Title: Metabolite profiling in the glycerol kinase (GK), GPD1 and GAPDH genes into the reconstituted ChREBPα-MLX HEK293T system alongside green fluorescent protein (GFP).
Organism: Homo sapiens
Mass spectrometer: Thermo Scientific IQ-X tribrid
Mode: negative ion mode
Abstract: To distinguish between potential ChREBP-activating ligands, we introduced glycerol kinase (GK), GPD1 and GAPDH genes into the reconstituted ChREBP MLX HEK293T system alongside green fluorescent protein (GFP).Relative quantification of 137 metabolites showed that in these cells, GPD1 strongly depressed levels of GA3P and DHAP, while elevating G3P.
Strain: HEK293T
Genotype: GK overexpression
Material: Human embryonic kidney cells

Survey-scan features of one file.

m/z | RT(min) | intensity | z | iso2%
130.051 | 6.63 | 2.6e5 | 1 | -
158.046 | 6.63 | 2.5e5 | - | -
280.103 | 6.66 | 1.1e6 | 1 | -
160.061 | 6.66 | 5.0e5 | 1 | -
308.098 | 6.68 | 2.3e6 | 1 | 2
165.019 | 6.68 | 1.4e6 | 1 | -
121.029 | 6.68 | 4.6e5 | 1 | -
87.009 | 6.68 | 2.3e5 | 1 | -
347.103 | 6.68 | 2.3e5 | 1 | 4
96.970 | 6.71 | 6.4e5 | - | -
102.056 | 6.71 | 3.2e5 | 1 | -
235.021 | 6.71 | 2.4e5 | 1 | 9
94.980 | 6.81 | 1.0e6 | - | -
282.065 | 6.81 | 3.7e5 | 1 | 4
293.081 | 6.81 | 2.4e5 | 1 | 5
195.051 | 6.84 | 3.0e6 | 1 | 1
215.033 | 6.84 | 1.3e6 | 1 | 32
89.024 | 6.86 | 3.5e6 | - | -
383.100 | 6.86 | 4.6e5 | 1 | -
124.007 | 6.94 | 2.3e7 | 1 | 5
249.022 | 6.94 | 2.1e6 | 1 | 9
499.051 | 6.94 | 9.5e5 | 1 | 17
125.011 | 6.94 | 4.8e5 | - | -
624.065 | 6.94 | 4.1e5 | 1 | 22
749.080 | 6.94 | 3.6e5 | 1 | 31
874.094 | 6.94 | 2.1e5 | 1 | 31
118.051 | 6.96 | 5.8e6 | 1 | 1
118.051 | 7.01 | 1.2e7 | 1 | 1
195.051 | 7.04 | 3.1e6 | 1 | -
74.025 | 7.04 | 1.0e6 | 1 | -
383.100 | 7.04 | 6.1e5 | 1 | 2
298.114 | 7.04 | 5.1e5 | 1 | 3
231.098 | 7.06 | 4.1e5 | 1 | 1
173.045 | 7.06 | 2.9e5 | 1 | -
124.007 | 7.14 | 2.0e6 | - | -
215.033 | 7.16 | 2.3e6 | 1 | 34
367.105 | 7.16 | 4.5e5 | 1 | 2
113.024 | 7.16 | 3.8e5 | 1 | -
307.114 | 7.19 | 1.2e6 | 1 | 6
270.065 | 7.19 | 8.1e5 | 1 | 4
187.072 | 7.19 | 3.6e5 | 1 | -
150.023 | 7.19 | 3.0e5 | 1 | -
179.056 | 7.19 | 2.4e5 | 1 | -
236.077 | 7.24 | 7.0e5 | 1 | 2
168.043 | 7.24 | 5.1e5 | 1 | -
253.050 | 7.24 | 4.3e5 | 1 | 4
191.056 | 7.24 | 3.6e5 | 1 | -
130.051 | 7.27 | 6.8e5 | 1 | -
88.040 | 7.29 | 8.1e6 | - | -
286.060 | 7.29 | 7.3e6 | 1 | 4
166.018 | 7.29 | 1.1e6 | 1 | 4
116.035 | 7.29 | 8.7e5 | 1 | -
154.062 | 7.32 | 3.4e6 | 1 | 1
94.981 | 7.32 | 1.4e6 | - | -
96.970 | 7.32 | 8.4e5 | - | -
76.970 | 7.32 | 3.6e5 | - | -
217.048 | 7.32 | 3.2e5 | 1 | 39
98.967 | 7.32 | 2.9e5 | - | -
90.028 | 7.32 | 2.3e5 | - | -
664.117 | 7.37 | 1.5e6 | 1 | 6
101.024 | 7.37 | 3.7e5 | 1 | -
88.040 | 7.39 | 2.9e7 | 1 | -
130.062 | 7.39 | 8.2e6 | 1 | -
161.045 | 7.39 | 6.3e6 | 1 | 1
218.067 | 7.39 | 3.4e6 | 1 | 1
89.044 | 7.39 | 1.0e6 | 1 | -
99.045 | 7.39 | 8.7e5 | 1 | -
131.035 | 7.39 | 6.1e5 | 1 | -
261.132 | 7.39 | 2.6e5 | - | -
926.255 | 7.39 | 2.5e5 | 1 | -
89.025 | 7.41 | 3.3e6 | - | -
152.002 | 7.41 | 7.2e5 | 1 | 5
387.165 | 7.44 | 2.8e6 | 1 | 2
108.012 | 7.44 | 2.1e6 | 1 | 4
365.115 | 7.44 | 6.3e5 | 1 | -
242.080 | 7.44 | 4.5e5 | 1 | -
292.072 | 7.44 | 2.7e5 | 1 | 32
171.006 | 7.46 | 3.9e6 | 1 | 1
318.096 | 7.46 | 1.1e6 | 1 | -
256.095 | 7.46 | 4.8e5 | 1 | -
197.022 | 7.46 | 3.9e5 | 1 | -
89.024 | 7.51 | 7.5e6 | - | -
346.056 | 7.51 | 8.0e5 | 1 | 3
78.959 | 7.51 | 7.9e5 | - | -
110.985 | 7.51 | 7.9e5 | - | -
563.179 | 7.51 | 6.6e5 | 1 | -
870.262 | 7.51 | 6.0e5 | 1 | 15
175.025 | 7.51 | 2.9e5 | - | -
653.139 | 7.51 | 2.5e5 | 1 | -
71.014 | 7.51 | 2.2e5 | - | -
306.076 | 7.54 | 6.7e7 | 1 | 4
188.056 | 7.54 | 9.3e6 | 1 | 1
613.160 | 7.54 | 1.8e6 | 1 | 10
152.534 | 7.54 | 1.6e6 | 2 | -
272.089 | 7.54 | 8.6e5 | 1 | -
112.052 | 7.54 | 6.1e5 | 1 | -
170.046 | 7.54 | 5.9e5 | 1 | -
288.066 | 7.54 | 5.3e5 | 1 | -
74.025 | 7.54 | 4.7e5 | 1 | -
275.088 | 7.54 | 3.1e5 | 1 | -
